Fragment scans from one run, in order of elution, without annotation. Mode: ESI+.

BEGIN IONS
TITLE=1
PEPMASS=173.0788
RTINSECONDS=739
87.044 83
100.099 43
141.984 95
173.079 999
END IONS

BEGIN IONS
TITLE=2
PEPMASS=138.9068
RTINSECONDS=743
80.947 999
82.945 83
116.975 103
122.072 67
END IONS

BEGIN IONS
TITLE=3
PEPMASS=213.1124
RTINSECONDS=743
111.039 70
130.063 135
130.084 381
131.936 53
143.882 61
170.189 188
171.053 102
172.066 115
213.115 999
END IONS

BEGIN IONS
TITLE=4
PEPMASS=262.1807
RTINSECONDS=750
171.102 57
174.080 67
177.129 60
178.091 80
187.111 54
221.041 60
238.004 52
242.988 52
244.113 62
262.180 999
END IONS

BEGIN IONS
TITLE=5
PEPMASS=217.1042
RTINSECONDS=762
80.948 999
90.964 214
92.888 732
101.118 375
133.927 410
176.949 482
178.954 375
200.979 303
END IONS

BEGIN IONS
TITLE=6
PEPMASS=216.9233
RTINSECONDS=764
80.947 999
90.981 429
94.899 149
139.097 254
149.987 280
195.006 307
199.123 237
END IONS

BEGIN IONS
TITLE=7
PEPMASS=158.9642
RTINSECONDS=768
90.976 999
133.976 81
141.954 60
142.083 84
END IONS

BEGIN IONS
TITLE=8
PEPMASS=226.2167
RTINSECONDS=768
80.949 211
90.977 316
125.134 165
143.960 160
158.963 371
161.968 160
163.963 124
179.979 247
184.981 133
226.217 999
END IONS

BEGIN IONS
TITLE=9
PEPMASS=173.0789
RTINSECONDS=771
75.935 54
88.047 142
95.068 54
130.060 103
131.087 80
133.928 92
151.941 84
173.078 999
END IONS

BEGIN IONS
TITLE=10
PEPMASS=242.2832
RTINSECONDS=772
85.102 69
106.949 53
142.156 53
149.078 46
151.153 55
173.104 64
179.979 49
205.038 53
218.885 46
242.287 999
END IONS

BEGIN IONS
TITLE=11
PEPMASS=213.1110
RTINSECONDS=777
119.950 60
130.085 999
131.090 107
147.943 85
153.158 92
170.196 92
213.113 955
END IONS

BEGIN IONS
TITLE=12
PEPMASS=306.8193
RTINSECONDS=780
80.948 907
138.907 683
139.148 223
158.967 256
190.018 289
238.910 243
242.006 276
305.160 999
305.211 256
305.302 394
END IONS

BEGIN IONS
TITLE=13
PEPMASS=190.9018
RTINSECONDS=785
87.975 487
90.977 390
104.009 999
125.073 414
132.052 451
138.917 512
148.089 463
150.088 378
187.957 390
190.900 634
END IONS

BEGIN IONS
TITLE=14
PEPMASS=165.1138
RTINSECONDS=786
83.059 143
119.977 91
124.087 184
126.098 85
148.088 116
165.110 999
END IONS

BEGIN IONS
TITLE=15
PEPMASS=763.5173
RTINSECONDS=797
101.071 999
102.074 52
123.937 17
184.073 235
204.132 17
435.283 21
760.593 107
761.510 25
761.586 66
763.510 75
END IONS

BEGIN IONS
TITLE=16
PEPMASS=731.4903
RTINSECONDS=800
184.074 219
663.458 63
664.459 57
686.439 572
687.445 999
688.437 159
727.462 64
727.969 162
728.491 113
731.491 229
END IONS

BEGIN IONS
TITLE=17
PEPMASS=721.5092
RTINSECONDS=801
495.264 55
551.321 29
552.314 23
607.383 40
663.451 103
664.454 52
685.434 999
686.441 157
703.439 22
721.514 50
END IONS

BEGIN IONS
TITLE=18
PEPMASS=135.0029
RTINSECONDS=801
117.955 92
123.965 151
135.003 999
END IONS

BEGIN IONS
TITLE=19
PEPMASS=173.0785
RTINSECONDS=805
87.044 72
130.058 70
131.927 55
147.064 52
148.978 50
173.076 999
END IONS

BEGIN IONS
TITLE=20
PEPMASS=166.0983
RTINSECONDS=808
80.949 148
84.045 96
123.088 93
124.083 276
166.100 999
END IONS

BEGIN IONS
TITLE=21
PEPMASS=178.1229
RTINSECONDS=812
133.085 86
137.064 72
153.936 111
160.066 150
178.125 999
END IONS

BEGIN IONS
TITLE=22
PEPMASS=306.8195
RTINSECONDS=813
138.902 176
187.883 161
193.085 161
213.240 130
222.119 161
249.048 130
264.771 120
275.908 156
305.162 999
305.295 166
END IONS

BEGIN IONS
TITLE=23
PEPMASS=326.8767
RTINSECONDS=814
90.977 461
135.004 121
137.976 130
158.964 999
194.867 121
227.133 143
281.899 233
287.137 148
325.166 170
325.327 143
END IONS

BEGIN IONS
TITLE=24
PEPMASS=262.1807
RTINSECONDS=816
123.115 58
125.026 49
134.999 58
137.074 28
193.038 28
193.168 63
206.121 39
245.155 47
251.912 52
262.182 999
END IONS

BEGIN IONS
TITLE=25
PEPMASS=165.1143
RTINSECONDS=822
83.065 170
124.088 289
125.079 240
165.113 999
END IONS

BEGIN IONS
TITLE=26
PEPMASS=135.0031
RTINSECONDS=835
134.070 89
135.002 999
135.067 54
END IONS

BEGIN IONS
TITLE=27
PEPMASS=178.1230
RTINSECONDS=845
102.100 115
119.046 61
123.089 39
133.102 111
137.096 147
153.939 107
163.089 118
178.126 999
END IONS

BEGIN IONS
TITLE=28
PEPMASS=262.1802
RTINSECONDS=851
80.945 38
135.001 57
147.084 45
161.115 39
176.063 35
188.012 43
202.076 39
205.046 43
222.063 43
262.179 999
END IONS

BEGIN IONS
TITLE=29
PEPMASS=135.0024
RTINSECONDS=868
115.967 76
123.966 80
135.005 999
END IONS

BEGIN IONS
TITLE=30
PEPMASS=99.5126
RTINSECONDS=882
79.001 157
88.005 235
89.003 249
93.003 184
97.008 999
98.006 147
END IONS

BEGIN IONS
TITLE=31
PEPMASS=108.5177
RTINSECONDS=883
77.999 386
86.007 190
87.003 928
95.012 326
96.009 999
97.011 358
97.946 141
98.009 152
100.944 130
107.012 185
END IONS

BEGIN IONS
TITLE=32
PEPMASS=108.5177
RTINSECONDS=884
77.999 121
86.005 171
87.005 999
88.003 156
96.009 657
97.011 201
98.014 283
104.020 94
105.018 94
106.017 99
END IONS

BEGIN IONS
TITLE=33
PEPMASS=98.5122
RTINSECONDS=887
77.998 82
86.007 100
87.004 999
87.121 41
87.987 44
88.004 81
95.014 104
95.033 45
96.009 872
97.009 160
END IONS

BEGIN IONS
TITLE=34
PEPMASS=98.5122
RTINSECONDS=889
77.005 24
77.999 110
82.998 47
87.004 999
88.004 47
90.946 69
95.012 94
96.010 767
96.070 28
97.007 98
END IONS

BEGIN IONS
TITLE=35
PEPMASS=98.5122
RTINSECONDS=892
77.999 38
82.998 30
86.006 82
87.004 999
88.005 40
88.957 26
90.947 58
95.010 74
96.010 642
97.009 30
END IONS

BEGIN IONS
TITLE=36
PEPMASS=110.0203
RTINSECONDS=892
78.000 126
86.006 109
87.005 999
90.948 40
95.013 51
96.010 592
98.016 48
99.013 316
99.948 39
105.015 52
END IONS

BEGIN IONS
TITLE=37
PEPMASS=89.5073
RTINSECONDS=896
77.999 72
82.996 20
86.007 72
87.004 999
END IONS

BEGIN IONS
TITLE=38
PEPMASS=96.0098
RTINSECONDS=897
77.002 54
77.999 185
81.937 26
81.999 19
85.009 41
86.007 389
87.005 999
90.948 102
93.020 27
96.010 494
END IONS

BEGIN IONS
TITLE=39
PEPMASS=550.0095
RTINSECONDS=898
115.957 113
133.972 93
526.003 64
526.995 999
527.494 130
527.995 57
537.507 74
538.501 763
539.002 157
539.499 87
END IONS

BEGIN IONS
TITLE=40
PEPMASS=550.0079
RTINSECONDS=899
115.960 112
133.970 103
525.991 99
526.492 65
526.994 999
527.493 220
527.995 106
538.503 956
539.006 207
539.501 79
END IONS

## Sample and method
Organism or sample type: Mus musculus
Acquired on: Bruker impact HD (Q-TOF)
Study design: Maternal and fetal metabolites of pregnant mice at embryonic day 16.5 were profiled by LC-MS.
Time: embryonic day 16.5
Project: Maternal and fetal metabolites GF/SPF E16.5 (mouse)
